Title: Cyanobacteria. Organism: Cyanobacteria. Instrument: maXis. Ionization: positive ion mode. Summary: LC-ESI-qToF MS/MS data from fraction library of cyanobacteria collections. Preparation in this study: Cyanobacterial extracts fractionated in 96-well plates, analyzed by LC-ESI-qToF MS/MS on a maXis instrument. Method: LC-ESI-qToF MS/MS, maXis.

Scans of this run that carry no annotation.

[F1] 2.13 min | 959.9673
Main peaks, 25-100%: 959.971. Other peaks, 0-25%: 265.983; 291.193; 461.949; 630.968; 658.984; 696.707; 697.117; 736.156; 746.892; 781.290; 781.941; 787.349; 790.479; 801.249; 802.071; 815.002; 819.092; 819.776; 822.690; 847.327; 854.758; 864.708; 890.288; 899.695; 957.954.

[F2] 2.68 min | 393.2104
Main peaks, 25-100%: 393.210. Other peaks, 0-25%: 113.060; 121.061; 132.990; 149.024; 150.029; 159.076; 167.034; 167.105; 180.042; 191.070; 192.890; 195.057; 197.114; 209.114; 213.049; 214.079; 228.994; 232.004; 238.927; 238.995; 249.071; 255.100; 265.960; 286.889; 310.084; 311.182; 314.116; 315.122; 327.080; 331.124; 339.047; 349.155; 359.084; 359.133; 377.148.

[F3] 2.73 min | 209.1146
Main peaks, 25-100%: 191.108; 209.114. Other peaks, 0-25%: 98.999; 110.102; 123.110; 133.066; 137.091; 142.950; 146.939; 148.102; 155.057; 161.091; 163.077; 163.110; 165.985; 166.041; 166.994; 168.916; 169.068; 170.913; 174.031; 174.936; 177.021; 178.045; 184.038; 189.061; 189.089; 189.121; 191.031; 191.072; 192.053; 193.198; 196.966; 197.078; 197.967; 207.072.

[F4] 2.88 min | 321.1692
Main peaks, 25-100%: 241.102. Other peaks, 0-25%: 105.070; 109.062; 110.073; 118.946; 137.058; 144.994; 162.974; 163.085; 164.967; 175.088; 177.053; 181.115; 184.070; 185.100; 195.102; 200.045; 200.098; 227.011; 229.039; 235.127; 240.989; 241.060; 242.108; 244.129; 245.114; 257.151; 264.133; 273.116; 277.146; 279.124; 280.150; 285.152; 287.176; 319.151; 319.255.

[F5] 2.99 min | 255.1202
Main peaks, 25-100%: 255.119. Other peaks, 0-25%: 95.045; 95.086; 96.993; 98.979; 101.951; 103.922; 105.069; 114.082; 135.080; 137.091; 140.137; 151.075; 152.946; 153.069; 161.060; 161.133; 168.081; 177.053; 178.943; 189.023; 190.165; 193.094; 195.135; 207.169; 212.065; 214.099; 217.103; 222.075; 225.074; 234.082; 235.078; 244.129; 252.119; 253.088; 253.135.

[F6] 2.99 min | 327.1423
Main peaks, 25-100%: 327.141. Other peaks, 0-25%: 84.902; 103.013; 105.069; 125.025; 135.078; 138.104; 157.102; 159.116; 161.060; 163.153; 165.050; 168.109; 193.130; 199.080; 205.092; 209.010; 209.079; 221.160; 223.093; 227.086; 233.105; 240.066; 247.100; 248.995; 249.149; 251.084; 253.059; 255.168; 261.183; 263.166; 265.104; 275.139; 289.177; 307.190; 309.209.

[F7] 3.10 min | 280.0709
Main peaks, 25-100%: 143.034; 171.062; 199.097; 223.093; 236.078; 239.089; 261.097. Other peaks, 0-25%: 112.884; 114.021; 125.023; 135.050; 147.115; 154.024; 162.975; 168.104; 172.081; 177.114; 179.103; 179.140; 182.107; 187.154; 189.168; 193.081; 205.968; 207.038; 214.128; 221.084; 223.123; 233.072; 240.055; 258.072; 260.914; 261.151; 262.101; 263.118; 278.148.

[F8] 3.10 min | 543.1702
Main peaks, 25-100%: 283.078. Other peaks, 0-25%: 126.100; 139.979; 151.037; 157.871; 195.032; 197.013; 211.130; 223.094; 232.022; 233.841; 239.089; 252.968; 253.101; 257.147; 261.149; 272.212; 281.134; 281.175; 282.137; 283.154; 284.080; 284.144; 289.087; 289.136; 297.108; 301.089; 312.200; 327.154; 331.051; 333.126; 400.084; 407.078; 430.220; 498.494; 524.710.

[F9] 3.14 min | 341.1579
Main peaks, 25-100%: 341.158. Other peaks, 0-25%: 117.080; 121.102; 130.066; 143.085; 149.019; 165.053; 167.067; 201.127; 207.095; 208.104; 211.150; 215.093; 223.096; 231.146; 236.163; 237.110; 240.240; 245.066; 256.095; 261.110; 263.049; 265.102; 271.166; 278.141; 289.893; 291.199; 292.232; 307.197; 320.029; 321.235; 338.106; 339.123; 339.148; 339.180; 339.253.

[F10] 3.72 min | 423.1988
Main peaks, 25-100%: 423.199. Other peaks, 0-25%: 123.006; 129.070; 134.974; 145.061; 153.025; 163.146; 166.182; 179.095; 191.064; 195.065; 204.110; 208.102; 211.058; 212.059; 218.130; 226.079; 231.068; 232.862; 253.189; 257.058; 257.243; 270.088; 273.158; 279.098; 289.124; 309.092; 316.282; 335.283; 340.243; 345.179; 350.149; 357.204; 390.124; 404.156; 408.291.

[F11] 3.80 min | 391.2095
Main peaks, 25-100%: 151.035; 191.067; 245.113; 263.086; 391.209. Other peaks, 0-25%: 139.081; 149.023; 152.042; 164.118; 167.032; 192.073; 205.084; 205.121; 216.111; 220.110; 221.121; 224.135; 231.097; 232.141; 232.905; 235.132; 237.091; 244.114; 247.129; 251.084; 259.119; 262.124; 285.113; 285.162; 287.159; 303.118; 304.119; 313.181; 353.172; 355.184; 389.187.

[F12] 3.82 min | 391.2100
Main peaks, 25-100%: 151.036; 191.067; 263.091; 391.211. Other peaks, 0-25%: 135.075; 149.021; 150.025; 153.044; 159.041; 163.079; 165.049; 166.060; 178.061; 179.066; 213.229; 231.102; 231.137; 235.130; 241.134; 245.114; 247.128; 287.161; 288.163; 289.151; 299.180; 303.118; 315.196; 339.186; 347.224; 355.185; 357.204; 359.211; 373.192; 375.259; 389.184; 389.259.

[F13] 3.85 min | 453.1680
Main peaks, 25-100%: 453.170. Other peaks, 0-25%: 46.975; 105.067; 151.003; 169.016; 171.119; 172.115; 183.032; 184.995; 204.116; 204.984; 215.099; 229.118; 255.164; 279.144; 280.226; 306.164; 310.697; 311.013; 313.106; 313.193; 322.914; 327.033; 328.081; 330.125; 341.146; 366.132; 373.133; 373.177; 375.179; 379.233; 384.070; 432.234; 432.263; 433.108; 451.109.

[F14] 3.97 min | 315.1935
Main peaks, 25-100%: 315.193. Other peaks, 0-25%: 107.084; 109.102; 117.069; 131.086; 163.148; 167.090; 173.129; 183.113; 187.107; 187.141; 191.147; 201.122; 209.085; 209.128; 211.109; 215.175; 221.150; 227.107; 235.059; 237.185; 240.097; 251.003; 253.161; 253.202; 271.203; 273.168; 277.218; 279.134; 279.184; 279.223; 281.187; 299.198; 300.200; 313.173; 313.213.

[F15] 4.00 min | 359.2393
Main peaks, 25-100%: 359.239. Other peaks, 0-25%: 79.955; 91.056; 109.069; 121.104; 137.098; 139.008; 141.069; 156.091; 175.112; 178.077; 190.078; 193.152; 194.105; 205.124; 206.102; 219.069; 225.170; 228.126; 231.131; 233.151; 249.177; 251.182; 261.162; 279.143; 282.898; 283.075; 316.045; 316.123; 316.162; 323.192; 339.190; 341.014; 341.212; 356.279; 357.201.

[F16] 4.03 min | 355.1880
Main peaks, 25-100%: 48.960; 103.076; 130.999; 133.995; 141.055; 147.084; 149.099; 151.138; 157.102; 162.105; 163.113; 171.116; 175.134; 185.165; 187.118; 193.033; 193.111; 204.158; 207.109; 209.989; 223.123; 239.121; 239.170; 247.111; 251.123; 275.158; 288.918; 292.100; 301.222; 307.181; 316.190; 337.115; 339.200; 353.218; 353.257; 355.190.

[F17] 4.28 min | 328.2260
Main peaks, 25-100%: 328.225. Other peaks, 0-25%: 105.082; 121.028; 121.104; 133.034; 163.113; 169.104; 183.113; 193.105; 200.084; 203.104; 207.094; 209.135; 211.012; 213.220; 214.096; 217.082; 221.130; 224.243; 241.138; 244.147; 249.184; 259.133; 264.243; 266.931; 267.208; 269.095; 276.203; 283.192; 285.142; 285.274; 286.284; 287.098; 303.287; 310.139; 326.226.

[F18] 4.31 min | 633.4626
Main peaks, 25-100%: 328.225. Other peaks, 0-25%: 67.001; 112.076; 171.038; 196.026; 211.062; 215.096; 223.062; 225.084; 229.082; 231.129; 241.221; 257.113; 259.111; 266.165; 289.098; 289.165; 311.182; 323.949; 326.267; 329.171; 329.226; 331.188; 351.252; 352.227; 353.183; 354.172; 363.096; 366.133; 371.315; 398.880; 406.492; 430.705; 448.223; 459.246; 530.603.

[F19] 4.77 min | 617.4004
Main peaks, 25-100%: 331.186; 332.186; 333.201. Other peaks, 0-25%: 152.077; 159.076; 187.078; 188.080; 193.083; 205.089; 207.095; 211.150; 221.115; 231.098; 232.073; 239.093; 245.113; 246.157; 257.110; 309.206; 310.221; 311.162; 313.178; 314.170; 329.174; 330.269; 332.138; 334.210; 335.141; 335.217; 349.185; 361.195; 389.146; 391.261; 397.160; 420.204; 444.233.

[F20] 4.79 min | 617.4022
Main peaks, 25-100%: 331.186; 333.202. Other peaks, 0-25%: 104.001; 119.085; 126.982; 173.053; 187.073; 201.048; 203.062; 205.120; 214.067; 217.082; 227.065; 230.080; 236.038; 246.160; 247.162; 257.114; 271.162; 282.205; 287.114; 287.157; 306.226; 309.203; 313.175; 328.110; 329.235; 331.243; 332.188; 333.161; 334.204; 335.152; 355.134; 379.175; 503.247; 583.257.

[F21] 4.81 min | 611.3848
Main peaks, 25-100%: 211.064; 229.074; 307.157; 325.170. Other peaks, 0-25%: 181.056; 183.067; 199.065; 212.067; 213.073; 221.081; 225.075; 230.077; 239.094; 241.077; 247.087; 251.095; 257.103; 258.109; 275.116; 289.143; 308.162; 309.201; 310.207; 313.171; 323.155; 326.171; 327.177; 343.178; 383.172; 384.178; 479.263; 480.270; 481.273; 495.235; 575.364; 611.378.

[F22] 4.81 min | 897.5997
Main peaks, 25-100%: 211.064; 229.074; 307.157; 325.168; 611.382; 612.384. Other peaks, 0-25%: 166.997; 181.052; 199.064; 212.067; 225.077; 239.096; 251.095; 257.103; 265.113; 267.127; 305.147; 308.162; 323.155; 326.170; 327.165; 331.186; 343.178; 344.185; 383.172; 397.191; 467.269; 479.269; 480.272; 576.364; 593.366; 611.473; 613.387; 614.390; 615.367; 617.383.

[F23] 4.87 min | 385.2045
Main peaks, 25-100%: 309.203. Other peaks, 0-25%: 93.069; 121.069; 149.095; 153.138; 155.104; 163.138; 171.007; 173.000; 178.095; 179.016; 186.068; 187.115; 195.101; 197.078; 207.099; 214.063; 217.085; 223.204; 229.076; 235.140; 236.126; 266.220; 291.191; 307.161; 310.207; 325.171; 338.139; 341.139; 347.294; 348.289; 365.135; 365.301; 383.217; 383.277; 385.201.

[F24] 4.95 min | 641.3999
Main peaks, 25-100%: 331.261; 333.278. Other peaks, 0-25%: 205.162; 206.172; 207.146; 223.182; 228.164; 229.131; 235.184; 241.135; 247.183; 287.225; 288.230; 297.210; 309.271; 311.233; 315.263; 316.266; 332.233; 332.260; 334.281; 335.289; 337.248; 339.250; 354.313; 355.265; 356.266; 357.284; 358.284; 373.279; 639.528.

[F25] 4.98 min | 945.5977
Main peaks, 25-100%: 211.159; 251.208; 291.258; 307.295; 315.266; 331.304; 349.325; 355.317; 367.342; 663.678. Other peaks, 0-25%: 223.166; 229.180; 267.205; 269.226; 285.239; 309.279; 325.314; 332.312; 347.313; 350.327; 353.320; 371.326; 373.336; 383.341; 395.356; 423.394; 503.487; 504.501; 519.538; 635.681; 639.665; 641.677; 657.662; 659.687; 660.678; 665.690.

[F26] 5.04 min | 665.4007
Main peaks, 25-100%: 357.205; 379.186. Other peaks, 0-25%: 95.049; 104.994; 171.038; 191.070; 199.072; 207.105; 212.080; 217.097; 229.122; 231.101; 233.124; 247.171; 251.102; 252.108; 252.136; 284.141; 304.119; 310.146; 311.161; 328.160; 331.105; 331.184; 333.143; 333.199; 337.175; 339.188; 355.157; 355.186; 358.205; 361.177; 370.310; 375.204; 380.187; 507.215.

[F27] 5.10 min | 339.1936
Main peaks, 25-100%: 337.235; 339.191. Other peaks, 0-25%: 117.067; 119.085; 121.104; 125.101; 127.075; 131.069; 135.117; 151.032; 155.182; 167.110; 171.145; 173.135; 182.959; 183.038; 194.127; 201.042; 211.066; 215.143; 230.128; 232.122; 234.018; 261.053; 271.139; 291.165; 296.080; 299.122; 299.211; 301.226; 302.214; 303.128; 307.152; 323.196; 324.200; 337.113.

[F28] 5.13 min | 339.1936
Main peaks, 25-100%: 337.235; 339.192. Other peaks, 0-25%: 117.069; 120.086; 129.072; 130.083; 133.101; 134.074; 145.096; 155.971; 159.115; 165.025; 166.157; 167.038; 183.027; 205.030; 207.098; 207.164; 215.096; 217.124; 219.055; 220.107; 241.101; 259.096; 283.093; 301.221; 302.144; 306.048; 307.151; 308.169; 321.293; 323.196; 324.199; 325.173; 337.173; 337.305.

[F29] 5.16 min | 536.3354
Main peaks, 25-100%: 536.336. Other peaks, 0-25%: 125.061; 153.091; 155.142; 167.107; 167.143; 175.152; 199.103; 203.034; 203.851; 207.107; 218.186; 219.057; 233.175; 235.208; 245.113; 245.188; 247.163; 249.080; 251.129; 251.199; 253.065; 253.142; 259.178; 263.203; 269.210; 281.206; 286.211; 309.201; 314.247; 362.156; 390.352; 511.289; 517.332; 519.476; 534.350.

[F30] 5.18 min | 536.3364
Main peaks, 25-100%: 536.332. Other peaks, 0-25%: 95.088; 96.074; 127.110; 135.117; 149.090; 163.115; 165.132; 235.217; 236.206; 249.089; 251.252; 252.205; 266.073; 269.211; 270.235; 273.221; 277.216; 279.194; 280.269; 281.166; 281.196; 281.296; 298.674; 309.202; 325.167; 328.113; 377.338; 379.350; 381.100; 396.732; 409.213; 469.202; 504.333; 517.441; 519.335.

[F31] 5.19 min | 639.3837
Main peaks, 25-100%: 271.130; 357.204. Other peaks, 0-25%: 69.915; 116.996; 127.933; 135.039; 135.119; 186.071; 192.086; 230.126; 231.131; 233.114; 239.087; 251.201; 257.115; 270.116; 275.069; 309.197; 311.118; 311.153; 313.175; 325.149; 331.127; 331.181; 332.183; 337.165; 339.197; 340.208; 341.315; 355.186; 358.205; 368.150; 378.180; 411.099; 573.255; 636.373.

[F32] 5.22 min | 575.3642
Main peaks, 25-100%: 291.192; 309.202. Other peaks, 0-25%: 107.045; 149.023; 159.116; 167.074; 168.073; 173.127; 177.124; 179.047; 183.029; 196.143; 209.030; 217.194; 241.107; 251.088; 255.742; 262.289; 267.149; 272.202; 275.211; 281.136; 289.147; 289.177; 290.188; 292.197; 293.214; 304.117; 304.196; 307.162; 310.200; 355.134; 422.164; 435.258; 451.236; 467.315.

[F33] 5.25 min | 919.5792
Main peaks, 25-100%: 135.117; 167.069; 183.032; 199.030; 260.066; 263.234; 307.159; 313.176; 331.154; 331.191; 349.097; 350.098; 356.107; 363.104; 463.239; 473.209; 474.221; 475.228; 477.245; 536.331; 539.280; 597.334; 611.380; 617.385; 633.359; 634.363; 639.378; 705.439; 786.829; 789.966; 790.008. Other peaks, 0-25%: 227.059; 229.070; 325.169; 347.180; 476.229.

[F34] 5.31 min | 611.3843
Main peaks, 25-100%: 183.033; 307.158; 308.162; 325.168. Other peaks, 0-25%: 110.058; 150.112; 153.021; 163.113; 165.024; 167.082; 181.019; 184.039; 187.028; 199.044; 201.043; 219.051; 243.070; 271.140; 273.053; 280.104; 289.142; 309.153; 312.686; 322.214; 324.870; 326.174; 329.137; 331.178; 341.207; 343.176; 355.206; 356.159; 451.237; 454.201; 458.282; 576.363.

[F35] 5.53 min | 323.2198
Main peaks, 25-100%: 194.128; 235.130; 323.218. Other peaks, 0-25%: 72.983; 93.076; 121.100; 132.994; 135.077; 135.113; 140.146; 152.142; 155.112; 161.086; 163.107; 164.107; 165.073; 193.116; 193.136; 202.952; 209.110; 221.113; 223.127; 229.058; 236.133; 242.763; 247.202; 247.960; 256.854; 267.260; 279.011; 279.224; 285.273; 291.207; 305.203; 321.166; 321.240.

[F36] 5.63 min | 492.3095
Main peaks, 25-100%: 492.309. Other peaks, 0-25%: 125.092; 139.147; 187.150; 212.106; 229.018; 239.090; 239.161; 249.162; 250.095; 259.172; 278.217; 280.133; 294.192; 295.186; 299.199; 308.991; 316.098; 317.195; 333.111; 337.152; 337.181; 339.172; 347.154; 350.145; 357.163; 379.182; 391.225; 393.192; 397.220; 405.205; 407.178; 414.259; 447.156; 455.317; 490.304.

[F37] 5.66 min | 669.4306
Main peaks, 25-100%: 247.128; 335.220; 336.225; 357.203. Other peaks, 0-25%: 121.023; 132.997; 135.078; 147.120; 151.035; 205.089; 205.124; 206.128; 222.060; 228.106; 235.128; 243.094; 246.134; 247.172; 253.148; 269.107; 271.077; 318.216; 337.170; 337.221; 340.191; 341.185; 355.158; 357.170; 358.203; 359.215; 373.165; 375.185; 379.183; 381.190; 457.251; 652.384.

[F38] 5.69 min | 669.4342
Main peaks, 25-100%: 247.129; 335.218; 357.201; 358.207. Other peaks, 0-25%: 49.896; 151.033; 169.998; 181.080; 192.112; 205.121; 207.101; 228.109; 235.126; 237.149; 248.133; 257.103; 317.132; 317.207; 318.214; 323.186; 325.889; 333.171; 337.177; 338.871; 339.188; 339.256; 340.197; 352.192; 357.147; 359.220; 373.177; 375.190; 455.210; 471.269; 506.131; 650.407.

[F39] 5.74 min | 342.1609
Main peaks, 25-100%: 342.158. Other peaks, 0-25%: 91.052; 106.072; 117.071; 120.116; 130.073; 133.094; 143.085; 155.083; 157.100; 161.135; 169.097; 170.110; 171.117; 179.090; 184.046; 187.153; 199.173; 207.118; 209.050; 211.150; 218.001; 219.116; 233.069; 237.085; 239.135; 247.168; 249.130; 261.172; 265.152; 269.111; 273.142; 277.228; 323.258; 325.215; 340.193.

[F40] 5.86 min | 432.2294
Main peaks, 25-100%: 432.228. Other peaks, 0-25%: 162.027; 223.141; 235.122; 244.945; 248.107; 264.113; 275.093; 277.756; 279.973; 284.054; 288.077; 301.080; 321.237; 328.965; 336.169; 341.162; 351.196; 351.935; 357.178; 365.181; 365.218; 373.219; 375.148; 381.034; 386.129; 389.257; 390.274; 393.250; 397.280; 399.803; 411.253; 415.262; 429.158; 429.295; 430.220.
